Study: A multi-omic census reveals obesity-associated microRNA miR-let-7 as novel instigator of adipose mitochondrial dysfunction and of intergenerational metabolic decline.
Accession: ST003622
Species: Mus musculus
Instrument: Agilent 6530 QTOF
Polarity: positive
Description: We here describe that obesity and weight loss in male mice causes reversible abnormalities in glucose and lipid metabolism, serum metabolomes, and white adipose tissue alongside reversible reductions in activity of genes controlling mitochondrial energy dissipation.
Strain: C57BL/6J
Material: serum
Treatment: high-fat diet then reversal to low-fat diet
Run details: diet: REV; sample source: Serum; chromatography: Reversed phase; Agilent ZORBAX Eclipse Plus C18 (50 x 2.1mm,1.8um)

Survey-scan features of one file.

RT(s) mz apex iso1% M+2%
248 333.117 8.9e2 - -
248 207.985 7.0e2 - -
248 531.183 1.3e3 - -
248 226.106 1.2e3 - -
248 186.113 2.2e3 - -
248 357.092 1.4e3 - -
248 81.938 1.2e3 - -
248 168.056 1.0e3 - -
248 172.098 8.7e2 - -
248 251.148 7.4e2 - -
248 694.137 7.1e2 - -
249 509.204 2.3e3 - -
249 179.991 1.7e3 - -
249 154.968 1.1e3 - -
249 195.121 1.0e3 - -
249 184.986 9.1e2 - -
249 466.411 3.0e3 - -
249 698.612 2.2e3 94 -
249 698.865 2.1e3 71 -
249 103.040 1.4e3 - -
249 223.989 1.0e3 - -
249 206.150 8.2e2 - -
249 183.099 7.3e2 - -
249 559.690 2.4e3 - -
249 931.809 1.5e3 - -
249 167.013 1.3e3 - -
249 931.486 1.2e3 - -
249 157.084 9.6e2 - -
249 140.963 6.9e2 - -
249 932.154 6.9e2 - -
250 466.242 3.6e3 - -
250 559.095 3.4e3 - -
250 466.082 1.9e3 76 -
250 924.012 1.6e3 - -
250 223.118 1.5e3 - -
250 240.148 1.2e3 - -
250 559.893 1.2e3 - -
250 127.041 1.1e3 - -
250 144.982 9.5e2 - -
250 466.749 7.4e2 - -
250 434.200 2.8e3 - -
250 130.008 2.2e3 - -
250 140.068 1.9e3 - -
250 429.242 1.8e3 27 -
250 217.104 1.1e3 - -
250 159.003 1.1e3 - -
250 127.038 8.9e2 - -
250 465.188 8.5e2 - -
250 116.072 8.3e2 - -
250 583.214 4.2e3 - -
250 412.215 2.3e3 - -
251 577.201 3.8e3 30 -
251 113.059 1.4e3 - -
251 600.280 1.1e3 - -
251 227.171 1.0e3 - -
251 195.995 9.2e2 - -
251 262.199 2.9e3 - -
251 310.979 2.2e3 - -
251 333.119 1.9e3 - -
251 225.110 1.5e3 - -
251 145.047 1.1e3 - -
251 249.155 1.1e3 - -
251 139.111 9.4e2 - -
251 166.088 8.1e2 - -
251 276.129 2.3e3 - -
251 218.969 1.3e3 - -
251 110.012 1.0e3 - -
251 404.244 9.9e2 - -
251 269.950 7.4e2 - -
251 285.997 7.0e2 - -
252 472.781 1.1e3 - -
252 253.980 8.2e2 - -
252 274.113 2.3e3 - -
252 178.120 1.4e3 - -
252 116.977 1.1e3 - -
252 102.127 1.0e3 - -
252 248.147 9.0e2 - -
252 110.009 8.5e2 - -
252 159.968 8.3e2 - -
252 90.009 7.7e2 - -
252 192.071 3.6e3 - -
252 201.122 1.6e3 - -
252 179.989 1.4e3 - -
252 141.089 8.9e2 - -
252 173.127 7.2e2 - -
253 245.101 3.6e3 - -
253 319.200 3.5e3 - -
253 284.113 3.1e3 - -
253 340.185 2.2e3 - -
253 367.159 1.9e3 - -
253 223.119 1.5e3 - -
253 913.392 9.5e2 78 -
253 575.209 3.4e3 - -
253 972.441 2.5e3 54 -
253 240.144 2.3e3 - -
253 553.237 1.7e3 - -
253 950.458 1.5e3 - -
253 331.163 1.5e3 - -
253 464.180 1.0e3 - -
253 425.176 8.7e2 - -
253 424.416 2.8e3 35 -
253 848.329 2.5e3 62 -
253 560.232 2.2e3 93 -
253 555.570 2.1e3 - -
253 416.930 1.4e3 - -
253 420.679 1.4e3 - -
253 834.256 1.2e3 - -
253 565.216 1.2e3 - -
253 263.138 1.2e3 - -
253 332.216 1.1e3 - -
253 847.331 9.7e2 - -
254 662.309 2.4e3 32 -
254 879.439 1.9e3 - -
254 554.906 1.4e3 78 -
254 420.428 1.4e3 - -
254 810.904 1.0e3 - -
254 834.740 8.8e2 - -
254 109.074 6.8e2 - -
254 839.233 3.8e3 58 -
254 823.361 3.5e3 - -
254 839.839 2.9e3 - -
254 621.232 1.9e3 - -
254 837.728 1.7e3 - -
254 440.224 1.7e3 31 -
254 837.230 8.8e2 - -
254 177.114 6.8e2 - -
254 748.400 3.7e3 61 -
254 718.323 1.8e3 - -
254 206.087 1.7e3 - -
254 599.123 1.4e3 - -
254 424.666 1.4e3 - -
254 599.320 1.3e3 - -
254 812.774 1.2e3 - -
254 656.323 1.1e3 - -
254 836.208 7.9e2 - -
254 599.608 7.6e2 - -
255 748.151 1.8e3 140 -
255 598.723 1.4e3 - -
255 825.259 9.7e2 - -
255 486.582 9.1e2 - -
255 549.507 8.6e2 - -
255 174.115 8.5e2 - -
255 130.051 7.6e2 - -
255 103.043 7.5e2 - -
255 473.266 1.2e3 - -
255 997.200 9.8e2 169 -
255 849.222 1.0e3 68 -
255 740.354 1.0e3 - -
255 419.313 7.7e2 - -
256 160.097 2.4e3 - -
256 735.771 1.5e3 75 -
256 145.050 7.9e2 - -
256 347.132 3.5e3 - -
256 262.163 2.0e3 - -
256 311.169 1.8e3 - -
256 781.335 1.7e3 53 -
256 597.784 1.3e3 62 -
256 685.851 1.0e3 114 -
256 172.961 7.9e2 - -
256 419.728 3.5e3 50 -
256 838.445 3.4e3 44 -
256 619.233 2.6e3 32 -
256 379.192 2.6e3 - -
256 597.257 1.5e3 - -
256 620.745 8.8e2 - -
257 114.066 3.2e3 - -
257 614.279 9.4e2 - -
257 531.876 6.9e2 - -
257 792.760 4.2e3 139 -
257 595.576 1.6e3 - -
257 800.086 1.1e3 127 -
257 102.126 7.8e2 - -
257 442.221 7.7e2 - -
257 208.135 7.0e2 - -
257 179.989 1.5e3 - -
257 131.934 7.5e2 - -
257 151.036 7.2e2 - -
257 96.962 6.9e2 - -
258 652.796 3.1e3 90 -
258 372.222 2.4e3 - -
258 665.255 1.7e3 - -
258 373.241 1.4e3 - -
258 654.289 7.2e2 - -
258 89.061 6.9e2 - -
258 178.122 1.4e3 - -
258 273.085 1.2e3 - -
258 411.182 9.1e2 - -
258 508.205 7.4e2 - -
258 167.014 1.3e3 - -
258 84.960 9.5e2 - -
259 219.042 2.3e3 - -
259 130.008 2.1e3 - -
259 668.851 1.7e3 117 -
259 669.182 2.0e3 - -
259 217.103 2.0e3 - -
259 179.127 1.6e3 - -
259 179.990 1.5e3 - -
259 802.827 1.5e3 - -
259 669.355 1.3e3 - -
259 110.010 1.1e3 - -
